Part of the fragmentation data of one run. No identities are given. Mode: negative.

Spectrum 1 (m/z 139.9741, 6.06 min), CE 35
# s [above 25% of base peak]
73.0281, 113.9340, 78.9576, 95.9844
# m [5-25%]
117.9931, 109.9003

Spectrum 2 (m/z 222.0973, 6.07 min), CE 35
# s [above 25% of base peak]
60.9917, 73.0281, 101.0230
# m [5-25%]
130.0495, 166.0531, 59.9840, 59.0125, 71.0125, 87.0072, 57.0332
# w [below 5%]
83.0123

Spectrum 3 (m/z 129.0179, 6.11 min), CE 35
# s [above 25% of base peak]
58.9925, 68.9943, 67.0175
# m [5-25%]
85.0281, 57.0331, 129.0179, 71.0124, 59.0125, 83.0123, 85.0646
# w [below 5%]
83.0486, 105.1194, 80.8735

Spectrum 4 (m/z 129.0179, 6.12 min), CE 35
# s [above 25% of base peak]
87.0438, 104.2794, 68.6281, 65.4288
# m [5-25%]
92.1311, 74.6689, 54.7138

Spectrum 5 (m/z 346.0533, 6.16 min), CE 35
# s [above 25% of base peak]
87.0073, 100.0391
# w [below 5%]
208.0003, 211.0005, 166.0530, 83.0122, 78.9579, 98.0600, 150.9614, 101.0232

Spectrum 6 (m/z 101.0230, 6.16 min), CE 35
# s [above 25% of base peak]
59.0124, 59.9838, 73.0280, 80.9955, 62.0209

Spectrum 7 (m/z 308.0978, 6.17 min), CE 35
# s [above 25% of base peak]
87.0073
# m [5-25%]
98.0597, 170.0446

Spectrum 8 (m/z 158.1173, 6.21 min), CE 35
# s [above 25% of base peak]
158.1172
# w [below 5%]
128.0702, 118.0496, 112.0367, 99.0439

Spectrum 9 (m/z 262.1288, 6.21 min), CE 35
# s [above 25% of base peak]
101.0230
# m [5-25%]
71.0124, 124.0062, 146.0809, 73.0280, 59.0125, 83.0125, 57.0331

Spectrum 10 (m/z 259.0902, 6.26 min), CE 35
# s [above 25% of base peak]
118.0496
# m [5-25%]
72.0077, 74.0234

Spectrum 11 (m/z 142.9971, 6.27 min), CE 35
# s [above 25% of base peak]
56.9944, 71.0124, 101.0594, 115.0023, 87.0073
# m [5-25%]
100.9841, 83.0490, 118.0394, 60.9916, 83.0126, 80.0103, 59.0126, 59.9839

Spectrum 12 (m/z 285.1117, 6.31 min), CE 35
# s [above 25% of base peak]
124.0060
# w [below 5%]
79.9558

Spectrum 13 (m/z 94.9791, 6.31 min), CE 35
# s [above 25% of base peak]
76.9686, 94.9792

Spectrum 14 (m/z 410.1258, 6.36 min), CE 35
# s [above 25% of base peak]
124.0060
# w [below 5%]
79.9558, 126.0018

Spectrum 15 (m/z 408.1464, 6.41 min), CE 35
# s [above 25% of base peak]
124.0060
# w [below 5%]
79.9560

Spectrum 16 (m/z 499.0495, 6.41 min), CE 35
# s [above 25% of base peak]
124.0060
# w [below 5%]
182.0979, 244.1041, 377.8933, 262.7823, 315.8361

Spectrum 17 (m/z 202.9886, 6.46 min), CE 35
# s [above 25% of base peak]
124.0060
# m [5-25%]
79.9559

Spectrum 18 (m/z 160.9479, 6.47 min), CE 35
# s [above 25% of base peak]
60.9917, 72.9683
# m [5-25%]
95.9843, 116.9581

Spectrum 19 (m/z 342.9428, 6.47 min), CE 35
# s [above 25% of base peak]
204.9122, 124.0061, 220.8862
# m [5-25%]
223.0382, 222.9233, 93.8810, 56.9943

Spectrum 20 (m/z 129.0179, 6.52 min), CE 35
# s [above 25% of base peak]
58.9925, 68.9943, 67.0176
# m [5-25%]
57.0332, 85.0280, 129.0176, 85.0641, 83.0122, 71.0125

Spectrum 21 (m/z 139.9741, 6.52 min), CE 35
# s [above 25% of base peak]
95.9843, 97.0030, 113.9337, 73.0281, 60.9919, 129.8949, 74.9378

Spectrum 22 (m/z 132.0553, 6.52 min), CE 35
# s [above 25% of base peak]
91.0291, 127.4734, 106.9218, 113.3243

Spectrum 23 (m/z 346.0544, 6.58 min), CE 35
# s [above 25% of base peak]
78.9576, 96.9682
# m [5-25%]
134.0458, 150.9788
# w [below 5%]
346.0549, 211.0001

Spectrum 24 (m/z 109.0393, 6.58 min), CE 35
# s [above 25% of base peak]
83.0125
# m [5-25%]
98.6184, 80.2496, 53.9361, 93.4439, 82.3944, 56.5475

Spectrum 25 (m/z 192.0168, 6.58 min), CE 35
# s [above 25% of base peak]
71.0123, 72.9917, 82.0479, 102.0902, 75.9043, 93.0340

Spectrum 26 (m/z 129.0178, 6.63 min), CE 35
# s [above 25% of base peak]
114.0181, 113.0343
# m [5-25%]
70.0286, 71.0236, 95.0237, 87.0437, 72.0076, 71.0124, 59.9837
# w [below 5%]
89.0135, 59.0123, 58.0283, 86.0230

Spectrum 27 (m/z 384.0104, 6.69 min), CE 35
# s [above 25% of base peak]
134.0458
# m [5-25%]
78.9576
# w [below 5%]
135.0491, 192.0166

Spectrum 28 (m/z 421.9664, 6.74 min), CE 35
# s [above 25% of base peak]
134.0457
# m [5-25%]
78.9576

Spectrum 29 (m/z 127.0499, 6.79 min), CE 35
# s [above 25% of base peak]
58.9925, 68.9943
# m [5-25%]
67.0176, 111.0459, 85.0282, 84.0349, 57.0331, 85.0473, 72.9916
# w [below 5%]
109.0909

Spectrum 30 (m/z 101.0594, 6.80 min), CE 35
# s [above 25% of base peak]
89.1312, 72.0898, 61.5945, 63.2529

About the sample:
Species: Mus musculus
Acquired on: Thermo Q Exactive Orbitrap
Preparation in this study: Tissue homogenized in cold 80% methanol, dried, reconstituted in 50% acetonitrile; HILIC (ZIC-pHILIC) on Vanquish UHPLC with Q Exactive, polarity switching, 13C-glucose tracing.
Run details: material: placenta; method: HILIC, polarity switching, 13C-glucose tracing; genotype: wild type; chromatography: HILIC; SeQuant ZIC-HILIC (150 x 2.1mm,5um)
Dataset: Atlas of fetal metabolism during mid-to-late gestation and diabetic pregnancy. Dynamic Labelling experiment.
